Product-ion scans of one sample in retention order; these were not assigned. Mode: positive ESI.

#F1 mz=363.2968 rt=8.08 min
strong (>30%): 179.143 123.083 307.229
medium (5-30%): 180.148 137.098 124.086 135.120 135.081 121.104 107.085 275.197 109.101 363.295 161.135 147.115 111.084 136.123 163.113 123.118 295.240 300.895 314.897 308.225 148.123 151.147 215.185 124.119 173.134

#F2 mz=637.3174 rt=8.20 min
strong (>30%): 581.245 525.179 582.235 337.023 526.185
medium (5-30%): 469.120 393.093 637.309 583.241 140.151 451.161 371.264 227.961 141.072 634.339 476.798 245.226 313.205 394.087 418.832 538.172 319.157 434.859 416.835 302.894 226.950 283.919 322.855

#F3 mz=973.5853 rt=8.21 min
strong (>30%): 659.293
medium (5-30%): 660.285 643.570 337.267 700.286 752.742 659.360 333.145 339.290 661.305 675.222 881.743 338.114 337.167 338.261 667.266 634.851 870.656 819.246 570.837 621.746 776.692 373.115 659.199 763.763 662.294 663.334 659.894

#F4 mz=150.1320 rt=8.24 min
strong (>30%): 135.105 134.098
medium (5-30%): 120.082 150.129 136.109
weak (<5%): 106.066 122.098

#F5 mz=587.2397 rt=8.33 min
strong (>30%): 511.219 544.239 543.247 527.207 482.199 483.216 528.200 382.904 284.050 304.923 487.209 510.180 529.231 456.238 545.249
medium (5-30%): 541.871 220.035 485.218 512.257 529.197 289.218 500.249 559.176 484.208 314.121 455.225 470.184 484.219

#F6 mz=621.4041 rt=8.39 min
strong (>30%): 564.349 529.320 563.353 619.258 516.319 208.099 619.327 209.122 559.210 564.342 158.964 530.311 423.251 251.124 463.302 473.280 216.921 515.342 531.334 339.294 553.572 500.482 603.395 249.138 270.972 461.325 619.466 379.264

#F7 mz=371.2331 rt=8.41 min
strong (>30%): 124.025 128.982 124.991 221.088 287.181 164.071 195.121 275.092 161.012 211.066 213.028 212.076 289.114 309.122 236.039 186.939 353.322 140.012 216.947 172.038 265.120 259.121 183.030 278.124 277.096 96.094 217.079 273.083

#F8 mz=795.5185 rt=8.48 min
strong (>30%): 184.073 331.224
medium (5-30%): 359.261 332.230 121.068 185.074 141.064 173.132 131.086 633.458 133.103 120.089 145.106 155.071 285.218 377.268 239.170 522.234 146.113 129.055 333.221 265.195 493.275 153.069 175.109 123.120 162.137 321.872

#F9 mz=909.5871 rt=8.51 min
strong (>30%): 459.324 294.949 359.230 598.797 363.938 123.940 572.035 381.301 678.783 501.265 892.316 530.828 431.933 473.253 635.336 430.910 427.815 600.327 368.894 485.181 683.775 535.234 590.836 626.787 777.734 550.872 226.955 270.959

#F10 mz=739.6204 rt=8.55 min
strong (>30%): 381.295 382.310
medium (5-30%): 382.294 543.799 384.189 174.936 184.079 382.287 330.915 534.829 223.113 672.405 263.127 383.351 535.943 398.901 730.746 408.892 554.235 626.936 525.175 737.453 440.896 537.345 638.801 166.155 288.906 530.869

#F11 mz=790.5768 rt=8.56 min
strong (>30%): 184.074
medium (5-30%): 226.950 146.988 185.073 514.906 731.493 135.004 526.819 232.934 405.178 544.849 474.926 771.928 732.534 528.845 431.189 581.758 480.903 655.860 753.008 490.830 731.554 360.888 389.238 586.553 730.160 310.909 501.804

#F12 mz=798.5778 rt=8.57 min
strong (>30%): 184.074
medium (5-30%): 441.293 449.247 200.952 185.067 185.131 482.839 664.779 226.952 184.127 184.105 254.900 133.103 374.931 437.168 441.185 602.083 231.115 796.775 304.909 366.897 762.552 412.849 482.367 242.085 466.343 664.825
weak (<5%): 335.240

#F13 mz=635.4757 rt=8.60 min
strong (>30%): 333.244 241.202 226.954
medium (5-30%): 359.258 123.117 121.101 131.087 267.203 145.101 334.247 161.131 283.209 335.261 255.210 141.076 139.109 203.144 205.203 158.970 203.173 149.138 156.073 109.105 199.146 340.254 242.191 431.305 130.074

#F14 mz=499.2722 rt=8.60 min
strong (>30%): 341.179 499.267 348.146 226.952
medium (5-30%): 418.238 315.165 342.183 359.260 361.153 333.247 109.029 228.060 158.964 183.062 361.660 145.049 325.151 123.082 359.186 157.057 333.175 171.115 111.083 163.061 161.105 173.099 343.187 416.253

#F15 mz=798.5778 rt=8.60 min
strong (>30%): 184.074 333.244
medium (5-30%): 201.166 187.153 259.211 105.075 636.467 359.265 189.127 798.582 360.246 285.218 635.474 157.111 495.286 241.154 347.870 177.131 186.075 149.140 173.094 221.191 351.258 161.140 199.108 267.209 271.168 295.219

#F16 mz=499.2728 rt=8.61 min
strong (>30%): 341.179 361.160 315.163
medium (5-30%): 342.182 499.267 316.172 226.951 357.158 333.243 361.668 333.173 228.060 219.056 362.156 183.070 348.151 334.240 280.133 115.044 170.993 418.721 334.166 348.652 183.038 321.053 269.101 370.888 477.285

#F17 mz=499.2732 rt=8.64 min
strong (>30%): 341.178 361.157 315.161 226.954 333.240
medium (5-30%): 348.149 357.155 158.971 359.264 309.065 346.162 349.660 342.183 341.227 190.056 321.225 418.240 187.159 334.247 361.659 363.076 117.070 261.028 359.191 390.853 407.834 223.149 381.685

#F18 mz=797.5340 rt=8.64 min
strong (>30%): 184.074
medium (5-30%): 175.150 149.130 267.202 334.252 185.078 794.616 135.087 186.093 386.967 495.305 197.136 411.237 521.306 173.135 129.050 176.147 434.894 591.377 359.251 187.144 119.083 357.236 795.642 425.274 243.204 259.187 795.448

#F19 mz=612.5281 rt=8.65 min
strong (>30%): 610.505 347.895 163.152 200.955 219.127 297.205 135.013 158.964 227.129 235.141 333.245 175.129 192.934 172.089 223.137 384.778 123.117 195.168 239.241 267.165 285.130 320.904 193.160 445.866 294.938 178.170 226.955 541.342

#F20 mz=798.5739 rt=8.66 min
strong (>30%): 184.075
medium (5-30%): 798.565 226.950 411.323 359.260 604.432 605.404 187.156 161.130 333.240 643.812 185.069 185.088 795.600 213.130 368.229 433.320 299.106 641.809 289.249 385.244 425.349 614.783 201.130 247.162 641.275 236.914 652.761

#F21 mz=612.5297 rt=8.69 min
strong (>30%): 162.112 298.215 448.092 174.963 270.976 249.178 237.116 381.188 385.236 135.002 241.114 476.892 515.502 200.950 226.045 297.200 334.311 461.794 338.923 406.955 574.508 256.271 163.117 292.902 177.163 257.233 301.213 610.620

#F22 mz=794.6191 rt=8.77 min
strong (>30%): 184.073 226.953
medium (5-30%): 464.337 463.227 262.924 502.860 549.107 438.208 526.864 593.848 792.616 185.075 410.240 592.316 258.182 504.798 611.543 731.062 651.762 437.342 524.860 565.787 589.853 601.452 757.086 791.552 790.583 553.368

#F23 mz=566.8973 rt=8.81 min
strong (>30%): 226.952
medium (5-30%): 362.929 363.929 240.187 400.818 430.820 334.278 184.087 221.158 294.944 342.231 207.094 240.937 455.897 564.363 438.867 565.305 135.083 350.204 381.299 477.813 208.997 382.903 362.977 283.201 503.159 257.064 546.755

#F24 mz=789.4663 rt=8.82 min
strong (>30%): 789.467 184.075 515.256
medium (5-30%): 209.110 592.274 446.912 538.767 200.960 106.952 310.905 226.943 568.789 633.812 604.772 674.264 378.945 657.380 522.593 336.933 430.924 244.974 226.964 283.111 313.021 158.957 453.106 227.946 514.901

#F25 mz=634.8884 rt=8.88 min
strong (>30%): 226.950 158.963
medium (5-30%): 505.415 550.268 504.302 633.381 257.067 90.975 270.107 251.088 294.159 514.466 200.948 201.157 226.898 564.401 216.931 406.893 536.495 288.933 295.930 575.361 632.398 519.312 613.775 633.154 396.178 285.207

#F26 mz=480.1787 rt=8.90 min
strong (>30%): 439.141 441.145 218.889 301.197
medium (5-30%): 228.884 303.197 220.890 259.147 440.150 442.139 230.887 140.073 186.919 200.878 219.103 217.113 237.113 384.107 186.895 219.887 370.144 180.179 302.224 140.962 302.193 315.196 383.097 395.078

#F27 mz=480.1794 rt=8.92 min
strong (>30%): 439.144 301.193 303.197 440.149 220.889
medium (5-30%): 218.889 441.144 367.322 123.045 259.157 327.014 187.053 219.891 228.890 243.115 442.135 304.187 158.967 135.011 204.958 464.351 224.086 423.246 200.873 140.960 230.936 260.153 270.942

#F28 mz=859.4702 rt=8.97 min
strong (>30%): 792.473 791.468
medium (5-30%): 793.485 558.286 557.265 788.579 268.960 415.011 793.547 722.805 792.357 538.794 413.286 774.218 791.588 161.125 362.939 226.952 515.900 506.938 797.482 447.884 409.161 451.206 465.221 515.266 654.876 798.499

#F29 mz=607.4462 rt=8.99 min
strong (>30%): 333.243 239.178 161.132 200.953 169.100 187.151 260.204 281.226 131.088 229.193
medium (5-30%): 165.130 241.193 157.098 231.215 589.439 336.929 185.132 297.254 515.388 538.344 147.116 95.085 173.096 214.163 295.239 537.354 257.196 259.207

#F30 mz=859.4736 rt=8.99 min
strong (>30%): 791.476 792.473
medium (5-30%): 793.488 557.259 277.941 558.288 211.158 652.912 855.521 795.471 797.398 294.942 469.347 856.524 299.261 516.903 791.734 516.935 855.587 417.236 515.267 672.472 672.534 793.839 813.427 475.936 794.495 425.348

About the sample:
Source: Porites compressa
MS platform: maXis
Study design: Coral samples collected for a workshop demonstration of mass spectrometry data analysis. Bleached Porites compressa samples were analysed, with no defined experimental comparison.
Material: coral
Health: bleached
Method: maXis
Title: Coral Workshop Data Hawaii Institute of Marine Biology
Repository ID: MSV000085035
